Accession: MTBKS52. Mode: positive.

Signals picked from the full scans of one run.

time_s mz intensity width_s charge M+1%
997 534.513 3.5e1 9 - -
997 695.635 2.0e1 5 - -
997 644.606 5.0e1 4 - -
997 670.624 3.6e1 14 - -
997 485.392 3.3e1 4 - -
997 441.350 2.4e1 5 - -
997 737.712 1.2e1 6 - -
998 581.591 5.3e1 2 - -
998 146.987 4.2e1 8 - -
998 313.246 2.9e1 6 - -
998 625.664 2.7e1 5 - -
998 716.707 2.5e1 6 - -
998 371.283 2.2e1 4 - -
998 530.477 2.0e1 5 - -
999 562.537 5.5e1 5 - -
999 635.636 5.3e1 10 - -
999 554.566 4.9e1 6 - -
999 700.655 3.3e1 7 - -
999 546.505 3.0e1 4 - -
999 102.127 2.8e1 12 - -
999 569.587 2.5e1 4 - -
999 636.646 5.9e1 5 - -
999 650.664 5.7e1 8 1 41
999 610.632 5.7e1 8 - -
999 567.565 4.8e1 7 - -
999 548.520 4.7e1 9 - -
999 663.664 3.5e1 4 - -
999 628.574 3.2e1 3 - -
999 561.526 2.9e1 9 - -
999 519.462 2.3e1 5 - -
999 542.567 2.2e1 4 - -
999 503.423 1.6e1 4 - -
999 748.775 1.4e1 11 - -
999 171.154 1.0e1 4 - -
1000 644.620 4.2e1 4 - -
1000 614.574 3.5e1 6 - -
1000 507.474 1.9e1 6 - -
1000 750.804 1.0e1 5 - -
1000 660.654 4.7e1 5 - -
1000 690.677 4.4e1 12 - -
1000 603.576 3.7e1 4 - -
1000 553.559 3.4e1 8 - -
1001 645.624 3.3e1 3 - -
1001 720.717 2.9e1 6 - -
1001 422.338 2.5e1 2 - -
1001 336.309 1.2e1 3 - -
1001 588.550 5.0e1 5 - -
1001 631.596 4.6e1 11 - -
1001 740.706 2.6e1 5 - -
1001 170.097 1.7e1 5 - -
1001 621.436 1.4e1 5 - -
1001 512.420 1.1e1 4 - -
1002 783.581 5.8e1 3 - -
1002 577.555 3.9e1 6 - -
1002 682.663 3.1e1 3 - -
1002 703.701 2.6e1 2 - -
1002 136.023 2.0e1 5 - -
1002 760.787 1.3e1 6 - -
1002 105.958 1.3e1 9 - -
1002 619.585 5.1e1 8 - -
1002 649.645 4.3e1 10 - -
1002 401.292 3.9e1 5 - -
1002 575.539 3.6e1 3 - -
1002 690.694 3.4e1 3 - -
1002 570.600 3.3e1 10 - -
1002 556.468 2.8e1 9 - -
1002 457.355 2.1e1 8 - -
1003 595.601 5.6e1 10 - -
1003 581.593 4.3e1 8 - -
1003 607.598 5.4e1 23 - -
1003 692.696 5.1e1 18 - -
1003 573.516 3.0e1 5 - -
1003 663.465 2.9e1 3 - -
1003 445.322 2.8e1 6 - -
1003 530.464 1.8e1 6 - -
1003 723.701 1.3e1 4 - -
1004 660.644 5.8e1 5 1 49
1004 621.616 5.5e1 12 - -
1004 633.613 5.0e1 4 - -
1004 716.702 3.2e1 4 - -
1004 667.707 1.6e1 9 - -
1004 143.966 1.3e1 5 - -
1004 644.610 4.5e1 3 - -
1004 577.548 4.4e1 3 - -
1004 574.534 4.3e1 5 - -
1004 561.514 3.4e1 11 - -
1004 643.607 3.1e1 3 - -
1004 555.582 2.8e1 4 - -
1004 532.486 2.6e1 6 - -
1004 684.660 2.6e1 6 - -
1004 655.601 2.5e1 5 - -
1004 572.528 2.4e1 4 - -
1004 468.410 2.2e1 7 - -
1004 691.508 1.8e1 6 - -
1005 182.194 5.4e1 21 - -
1005 599.522 3.5e1 5 - -
1005 466.431 1.9e1 4 - -
1005 476.415 1.2e1 5 - -
1005 756.756 1.1e1 4 - -
1005 184.992 1.0e1 4 - -
1005 620.442 7.5e0 5 - -
1005 576.561 6.1e1 9 - -
1005 538.542 4.7e1 5 - -
1005 581.580 4.6e1 7 - -
1005 526.541 4.3e1 9 - -
1005 587.544 3.6e1 3 - -
1005 657.601 3.0e1 8 - -
1005 355.288 2.0e1 5 - -
1005 503.439 1.0e1 5 - -
1006 585.513 2.0e1 5 - -
1006 706.690 3.8e1 4 - -
1006 102.132 2.9e1 13 - -
1006 691.686 2.6e1 6 - -
1006 585.505 2.5e1 6 - -
1006 499.418 1.5e1 7 - -
1006 786.678 1.3e1 4 - -
1006 359.245 1.3e1 8 - -
1007 676.672 5.5e1 16 - -
1007 678.680 5.2e1 4 - -
1007 630.600 4.5e1 2 - -
1007 551.538 4.1e1 4 - -
1007 643.594 3.3e1 4 - -
1007 509.497 2.5e1 3 - -
1007 658.617 5.7e1 5 - -
1007 633.605 4.7e1 6 - -
1007 508.486 3.3e1 6 - -
1007 520.487 3.2e1 5 - -
1007 506.470 3.1e1 5 - -
1007 521.490 2.7e1 5 - -
1007 743.746 9.1e0 4 - -
1008 602.571 5.2e1 7 - -
1008 662.669 4.9e1 3 - -
1008 694.684 4.5e1 8 - -
1008 586.535 3.5e1 10 - -
1008 611.613 3.4e1 4 - -
1008 553.558 3.1e1 4 - -
1008 525.519 3.0e1 4 - -
1008 558.501 2.5e1 5 - -
1008 738.690 2.0e1 4 - -
1008 136.022 1.5e1 5 - -
1008 602.580 5.0e1 7 - -
1008 567.569 5.0e1 12 - -
1008 690.688 4.9e1 6 - -
1008 588.539 4.9e1 4 - -
1008 549.530 4.1e1 3 - -
1008 573.504 3.6e1 8 - -
1008 401.292 3.3e1 3 - -
1008 702.694 3.2e1 5 - -
1008 675.680 2.7e1 7 - -
1008 707.714 2.5e1 5 - -
1008 341.276 2.2e1 5 - -
1008 760.732 1.5e1 4 - -
1008 112.017 1.3e1 5 - -
1009 357.269 4.4e1 6 - -
1009 406.343 3.6e1 4 - -
1009 675.667 3.1e1 6 - -
1009 313.244 2.9e1 3 - -
1009 273.172 2.1e1 12 - -
1009 621.623 5.5e1 10 - -
1009 548.516 5.0e1 11 - -
1009 663.666 4.0e1 3 - -
1009 612.547 3.4e1 4 - -
1009 547.498 2.8e1 3 - -
1009 516.456 1.2e1 5 - -
1010 640.594 4.5e1 4 - -
1010 217.108 3.1e1 5 - -
1010 670.633 3.1e1 2 - -
1010 556.584 2.5e1 5 - -
1010 494.473 2.2e1 5 - -
1010 708.531 1.8e1 3 - -
1010 562.533 5.8e1 10 - -
1010 610.634 5.6e1 7 - -
1010 638.661 5.5e1 7 - -
1010 617.578 4.2e1 4 - -
1010 537.515 3.3e1 5 - -
1010 734.727 2.5e1 6 - -
1010 707.507 1.5e1 4 - -
1011 538.535 5.6e1 12 - -
1011 678.692 4.9e1 5 - -
1011 414.280 4.3e1 4 - -
1011 146.987 4.2e1 6 - -
1011 713.680 1.6e1 4 - -
1011 741.582 1.1e1 4 - -
1011 772.781 9.3e0 3 - -
1011 623.622 4.3e1 11 - -
1011 536.172 4.3e1 5 - -
1011 687.668 2.3e1 5 - -
1012 607.589 5.2e1 4 - -
1012 182.191 4.1e1 5 - -
1012 537.175 3.5e1 3 - -
1012 696.659 3.4e1 4 - -
1012 694.721 2.9e1 4 - -
1012 521.489 2.7e1 3 - -
1012 652.674 5.4e1 9 - -
1012 546.511 3.9e1 6 - -
1012 661.638 3.7e1 5 - -
1012 508.491 3.0e1 4 - -
1012 415.294 3.0e1 6 - -
1012 149.031 2.6e1 5 - -
1012 527.545 1.5e1 3 - -
